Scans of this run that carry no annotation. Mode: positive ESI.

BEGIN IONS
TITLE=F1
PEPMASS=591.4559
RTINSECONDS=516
591.453 100
321.240 37
293.207 25
294.212 8
257.132 7
163.038 6
184.073 6
170.114 6
303.195 6
364.225 6
187.116 6
309.171 6
442.170 6
159.120 5
334.167 5
252.028 5
148.047 5
END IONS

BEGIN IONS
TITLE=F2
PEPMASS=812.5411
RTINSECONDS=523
184.074 100
177.115 26
208.000 22
89.065 20
129.097 16
103.079 16
189.152 15
627.527 12
87.049 12
752.510 11
146.988 11
385.261 11
214.108 10
810.585 10
199.095 10
213.106 10
403.226 9
263.184 9
235.158 9
461.270 8
341.279 8
147.105 8
257.135 8
200.122 7
249.170 7
270.976 7
652.382 7
101.064 7
END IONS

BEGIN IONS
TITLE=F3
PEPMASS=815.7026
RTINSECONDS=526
184.075 100
191.127 14
177.113 12
133.092 7
205.140 6
161.119 5
263.183 5
87.048 5
189.145 4
END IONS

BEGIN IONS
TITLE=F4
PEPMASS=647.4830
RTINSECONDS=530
337.232 100
333.240 22
338.239 18
647.487 10
645.453 6
177.113 6
334.253 4
END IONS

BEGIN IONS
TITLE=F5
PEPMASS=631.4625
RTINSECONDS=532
327.226 100
328.229 32
631.453 15
117.092 8
325.211 7
135.007 6
179.117 6
191.125 6
629.437 5
177.113 5
133.086 5
329.235 5
305.154 5
463.266 5
235.127 4
213.110 4
587.309 4
157.098 4
END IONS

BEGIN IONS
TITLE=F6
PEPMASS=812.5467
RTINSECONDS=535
184.075 100
133.090 38
177.114 30
191.130 20
103.081 18
327.223 15
159.142 15
89.065 14
101.064 12
147.102 11
185.079 11
227.126 11
810.604 10
207.998 10
253.147 9
250.176 9
407.230 9
257.137 8
489.304 8
296.156 8
213.112 7
233.172 7
209.804 7
214.118 7
291.183 7
189.148 7
219.151 6
629.561 6
END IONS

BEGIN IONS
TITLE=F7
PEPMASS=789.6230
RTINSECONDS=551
184.074 100
191.127 27
133.091 22
147.103 14
177.113 11
605.539 10
213.108 9
159.142 7
199.093 6
249.164 6
205.142 6
148.106 6
103.078 6
403.236 6
186.119 5
257.147 5
231.144 5
259.169 5
433.279 4
145.123 4
END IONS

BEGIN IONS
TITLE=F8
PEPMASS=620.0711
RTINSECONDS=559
89.067 100
618.433 91
617.477 87
270.976 83
429.217 77
520.333 66
247.021 66
363.190 65
133.085 63
241.131 61
577.206 57
187.147 55
618.491 53
145.105 52
307.161 52
147.098 51
447.329 51
434.236 49
END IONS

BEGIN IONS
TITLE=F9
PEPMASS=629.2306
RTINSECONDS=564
331.105 100
343.101 24
332.103 21
429.369 7
344.104 7
159.144 7
222.917 7
267.171 7
333.030 7
377.201 6
429.327 6
355.078 6
193.085 6
299.112 6
300.852 6
END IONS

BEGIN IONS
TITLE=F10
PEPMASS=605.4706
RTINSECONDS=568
605.471 100
307.222 32
321.237 25
308.227 9
322.236 7
135.009 4
153.121 3
405.299 3
603.444 3
219.138 3
602.488 2
309.118 2
198.959 2
572.440 2
198.085 2
257.147 2
401.154 2
240.919 2
END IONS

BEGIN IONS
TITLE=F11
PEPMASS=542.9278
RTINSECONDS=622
135.005 100
283.265 16
270.973 12
284.291 10
200.956 10
202.990 9
193.076 8
132.991 7
235.137 7
197.077 6
137.139 6
295.150 6
102.074 6
540.532 6
205.047 6
123.043 5
256.268 5
197.117 5
201.955 5
311.291 5
179.104 5
88.083 5
97.068 5
END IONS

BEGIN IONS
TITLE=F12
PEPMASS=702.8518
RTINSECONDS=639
226.952 100
362.924 15
158.964 14
447.293 13
621.420 12
193.086 11
87.049 9
175.139 8
205.146 8
189.152 8
445.281 6
175.025 6
699.655 6
133.092 6
525.345 6
146.123 6
638.845 6
313.701 6
505.313 6
223.093 6
257.137 6
156.990 6
273.213 6
287.170 5
380.954 5
143.107 5
407.229 5
409.769 5
END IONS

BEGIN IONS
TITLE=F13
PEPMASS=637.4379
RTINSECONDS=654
226.951 100
362.925 24
158.966 13
298.019 12
430.902 10
218.924 9
355.132 9
295.120 7
173.019 7
216.924 7
529.247 7
165.056 7
223.084 7
298.976 7
311.294 7
251.128 7
366.008 7
412.198 7
371.161 6
346.219 6
324.890 6
241.003 6
321.109 6
420.262 6
195.098 6
320.152 5
327.149 5
END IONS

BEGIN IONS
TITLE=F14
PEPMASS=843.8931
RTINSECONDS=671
226.951 100
158.966 23
637.480 12
131.110 8
711.446 7
177.117 7
179.140 7
249.173 6
453.280 6
133.086 6
279.210 6
572.796 6
327.199 6
800.497 6
176.978 6
215.144 6
218.924 6
391.202 5
841.668 5
141.097 5
151.092 5
219.163 5
225.110 5
341.147 5
148.098 5
276.996 5
516.027 5
145.126 5
END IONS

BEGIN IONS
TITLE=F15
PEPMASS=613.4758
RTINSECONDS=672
613.475 100
135.006 31
270.975 9
283.257 8
137.059 5
225.107 5
123.048 4
226.952 4
365.171 4
180.080 4
342.139 4
237.115 4
271.979 4
255.235 4
202.991 3
209.116 3
256.129 3
331.207 3
395.207 3
469.257 3
104.998 3
162.051 3
251.096 3
177.124 3
353.007 3
465.292 3
311.272 3
407.138 3
END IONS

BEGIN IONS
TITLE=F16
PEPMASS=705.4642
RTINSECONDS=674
637.479 100
638.481 40
226.953 17
639.494 11
90.983 5
362.928 4
639.449 4
231.135 4
505.291 4
END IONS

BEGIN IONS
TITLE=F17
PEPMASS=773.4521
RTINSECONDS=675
637.478 100
638.480 40
226.952 19
639.482 13
357.228 8
175.131 7
301.215 7
216.925 7
643.509 6
362.919 6
162.051 5
640.488 5
145.125 5
199.082 5
133.092 5
213.110 5
158.968 5
251.121 5
260.942 4
241.008 4
297.122 4
271.013 4
89.064 4
573.435 4
208.137 4
649.563 4
298.909 4
415.040 4
END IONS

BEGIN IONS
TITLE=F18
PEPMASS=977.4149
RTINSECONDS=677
226.951 100
430.908 18
362.930 11
498.903 9
293.131 8
216.914 8
270.977 8
145.111 7
428.132 6
441.213 6
258.985 6
577.350 6
370.922 6
400.994 6
427.084 6
523.117 6
256.956 6
445.199 6
489.300 6
528.349 6
173.115 5
239.121 5
294.936 5
295.156 5
432.957 5
705.026 5
831.539 5
181.080 5
END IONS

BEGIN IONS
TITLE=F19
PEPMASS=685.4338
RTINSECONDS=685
685.432 100
226.953 15
237.108 11
195.104 10
158.970 8
339.137 7
275.093 6
137.059 6
251.117 6
193.082 6
123.049 5
511.250 5
383.176 5
554.326 5
540.328 5
180.070 5
135.045 5
652.535 5
211.077 5
273.065 5
148.939 4
335.180 4
103.080 4
136.042 4
597.347 4
414.141 4
623.954 4
163.078 4
END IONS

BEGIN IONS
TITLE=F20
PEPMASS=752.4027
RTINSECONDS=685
709.378 100
711.379 48
710.386 40
712.389 25
135.006 9
237.115 5
270.972 5
750.423 5
750.844 4
END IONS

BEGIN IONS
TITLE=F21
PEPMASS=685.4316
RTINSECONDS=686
685.436 100
135.006 19
177.121 11
385.197 10
209.077 10
343.127 8
145.029 7
683.355 6
339.135 6
683.430 6
211.990 6
616.289 6
103.069 5
351.246 5
296.133 5
159.148 5
311.084 5
123.045 5
350.142 5
297.137 5
302.050 5
219.094 5
265.109 5
271.982 5
423.212 5
165.058 5
199.067 5
END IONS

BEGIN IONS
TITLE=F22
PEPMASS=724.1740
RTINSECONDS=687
685.434 100
686.438 19
270.979 16
315.008 13
369.186 13
175.138 12
429.275 12
317.180 11
409.225 10
269.991 8
177.120 8
291.212 8
722.479 8
389.227 7
351.191 7
367.182 7
529.118 7
380.242 7
123.053 7
269.139 7
197.107 7
101.097 7
664.439 7
176.141 7
327.180 7
479.306 7
635.054 7
302.204 6
END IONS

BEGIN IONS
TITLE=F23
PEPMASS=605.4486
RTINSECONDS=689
605.445 100
325.213 11
224.093 3
304.121 3
449.363 3
160.976 3
225.036 3
248.132 3
368.188 3
190.059 3
217.107 3
244.886 3
515.472 3
159.972 3
191.110 3
313.191 3
147.043 3
175.037 3
169.086 3
348.142 3
END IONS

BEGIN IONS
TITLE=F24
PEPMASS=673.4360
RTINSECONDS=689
605.453 100
606.451 60
607.455 12
226.949 7
247.162 5
367.206 5
158.966 4
206.146 4
351.228 4
300.981 4
END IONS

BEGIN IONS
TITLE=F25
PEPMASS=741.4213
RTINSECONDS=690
605.452 100
606.452 53
607.458 12
295.152 9
315.166 9
383.205 8
132.991 7
336.928 7
397.185 7
469.080 7
413.210 7
739.633 7
235.139 7
483.298 6
476.322 6
683.607 6
343.160 6
191.128 6
226.961 6
309.168 6
506.270 6
158.965 6
265.107 6
270.975 6
133.091 6
237.115 6
400.213 6
437.207 6
END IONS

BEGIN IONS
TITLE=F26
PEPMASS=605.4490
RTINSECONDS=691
605.447 100
325.208 9
295.147 8
200.955 8
249.105 7
541.512 5
230.995 5
196.083 4
349.146 4
461.279 4
210.047 4
194.202 4
264.936 4
135.009 4
415.275 4
254.103 4
90.984 4
289.100 4
603.492 4
223.055 3
END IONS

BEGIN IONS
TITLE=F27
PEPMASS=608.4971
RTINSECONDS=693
608.505 100
135.006 48
270.982 23
606.458 21
200.953 20
283.267 15
328.263 13
237.124 11
90.983 10
605.427 9
251.128 9
123.045 8
381.188 8
324.156 7
307.286 7
213.099 6
133.994 6
202.993 6
202.050 6
198.994 6
335.247 5
182.088 5
309.296 5
207.098 5
226.949 5
306.286 5
286.960 5
219.097 5
END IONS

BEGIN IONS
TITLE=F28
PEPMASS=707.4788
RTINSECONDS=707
639.491 100
640.495 53
641.499 14
303.230 5
337.269 5
158.966 4
END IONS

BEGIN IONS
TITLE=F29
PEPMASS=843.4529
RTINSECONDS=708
226.951 100
158.965 59
90.980 11
227.955 9
639.494 6
295.155 5
END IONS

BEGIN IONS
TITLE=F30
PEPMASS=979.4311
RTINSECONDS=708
226.950 100
362.924 12
158.966 11
227.953 5
298.979 4
END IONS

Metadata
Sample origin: Mus musculus
Instrument: maXis 4G
Sample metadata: extract: methanol-water (7:3); time: time point 1; treatment: phenylalanocholic, leucocholic and tyrosocholic acid gavage; material: feces
Title: Bile acids gavage experiment
Tags: bile acids, mice
MassIVE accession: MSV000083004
